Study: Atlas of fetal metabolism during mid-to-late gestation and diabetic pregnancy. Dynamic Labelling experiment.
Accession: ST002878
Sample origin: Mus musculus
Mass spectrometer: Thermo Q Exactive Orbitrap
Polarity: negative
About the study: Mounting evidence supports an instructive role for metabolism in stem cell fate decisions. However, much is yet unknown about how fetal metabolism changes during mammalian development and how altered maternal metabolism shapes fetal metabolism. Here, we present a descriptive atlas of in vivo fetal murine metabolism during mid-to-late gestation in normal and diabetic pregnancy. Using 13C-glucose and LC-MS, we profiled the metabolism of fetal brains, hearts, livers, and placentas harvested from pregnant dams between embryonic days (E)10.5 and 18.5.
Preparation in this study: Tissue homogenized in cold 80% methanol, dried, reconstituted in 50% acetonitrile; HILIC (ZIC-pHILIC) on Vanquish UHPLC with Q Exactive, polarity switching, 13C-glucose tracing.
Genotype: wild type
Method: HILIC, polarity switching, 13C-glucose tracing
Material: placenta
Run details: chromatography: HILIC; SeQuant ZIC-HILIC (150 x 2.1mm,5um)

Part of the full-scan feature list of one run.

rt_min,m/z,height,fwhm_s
6.87,292.0155,9.3e4,13
6.87,176.0083,8.6e4,17
6.87,421.0271,8.3e4,17
6.87,427.1248,8.0e4,29
6.87,222.0236,7.6e4,13
6.87,161.0077,7.0e4,36
6.87,215.0549,6.7e4,54
6.87,261.0671,4.5e4,33
6.87,229.0708,4.1e4,51
6.87,136.9900,3.9e4,42
6.87,198.9994,3.8e4,20
6.87,254.0147,3.3e4,45
6.87,313.0032,3.1e4,39
6.87,272.8825,3.1e4,23
6.87,358.1246,3.1e4,33
6.87,172.9913,2.8e4,30
6.87,125.8989,2.2e4,23
6.87,127.0387,1.8e4,29
6.92,119.0335,2.5e5,16
6.92,330.0797,2.3e5,13
6.92,412.0710,2.1e5,13
6.92,443.1198,2.0e5,13
6.92,490.0482,1.9e5,13
6.92,395.0113,1.8e5,13
6.92,496.1463,1.8e5,10
6.92,220.0816,1.5e5,13
6.92,210.0373,1.5e5,13
6.92,245.1133,1.3e5,20
6.92,132.0288,1.1e5,13
6.92,396.0938,9.5e4,10
6.92,216.0503,9.2e4,19
6.92,321.0485,8.3e4,13
6.92,366.0562,7.5e4,13
6.92,200.0528,7.2e4,16
6.92,211.0825,7.2e4,16
6.92,526.1058,6.7e4,13
6.92,100.0389,6.0e4,13
6.92,442.1229,5.4e4,22
6.92,282.0328,4.0e4,20
6.92,88.0107,2.8e4,51
6.92,188.0552,2.7e4,23
6.92,126.0545,2.4e4,26
6.92,183.9663,2.2e4,23
6.92,168.0571,2.0e4,20
6.92,96.9587,1.9e4,17
6.97,211.0003,2.4e5,13
6.97,298.0276,2.3e5,13
6.97,376.0045,2.0e5,13
6.97,228.0632,1.4e5,13
6.97,146.0445,7.9e4,19
6.97,221.0462,6.6e4,13
6.97,357.1405,4.5e4,13
6.97,172.0603,4.4e4,16
6.97,336.1667,4.1e4,12
6.97,311.1678,2.6e4,36
6.97,154.9584,1.9e4,35
6.97,269.1024,1.9e4,23
7.02,113.0230,2.0e5,41
7.02,361.0060,2.0e5,23
7.02,283.0290,1.9e5,19
7.02,116.9271,1.5e5,29
7.02,110.0710,1.1e5,15
7.02,182.0211,9.0e4,12
7.02,333.0667,8.1e4,12
7.02,143.0336,7.4e4,41
7.02,198.0066,6.8e4,26
7.02,176.0552,4.9e4,22
7.02,258.0283,4.0e4,15
7.02,383.0455,2.1e4,20
7.02,145.1220,1.9e4,23
7.08,137.0342,1.9e5,15
7.08,433.1118,1.7e5,15
7.08,192.9871,1.6e5,15
7.08,341.1488,1.2e5,13
7.08,260.0703,1.1e5,13
7.08,316.1147,1.0e5,12
7.08,179.9959,9.1e4,22
7.08,159.0649,7.4e4,25
7.08,240.0176,6.0e4,12
7.08,148.0319,4.4e4,42
7.08,93.0444,3.6e4,12
7.08,333.0766,2.8e4,19
7.08,205.0706,2.3e4,15
7.08,95.0125,2.1e4,31
7.13,277.0578,2.3e5,13
7.13,256.0489,1.9e5,32
7.13,200.9963,1.6e5,13
7.13,124.9996,1.5e5,13
7.13,456.0851,1.1e5,13
7.13,245.0769,1.0e5,13
7.13,436.1112,1.0e5,28
7.13,528.1048,8.9e4,9
7.13,413.1332,7.7e4,13
7.13,507.1481,6.2e4,25
7.13,152.0427,6.2e4,13
7.13,397.0778,5.8e4,31
7.13,435.1718,3.9e4,31
7.13,336.0977,2.9e4,22
7.18,299.1004,2.5e5,15
7.18,302.1000,2.3e5,15
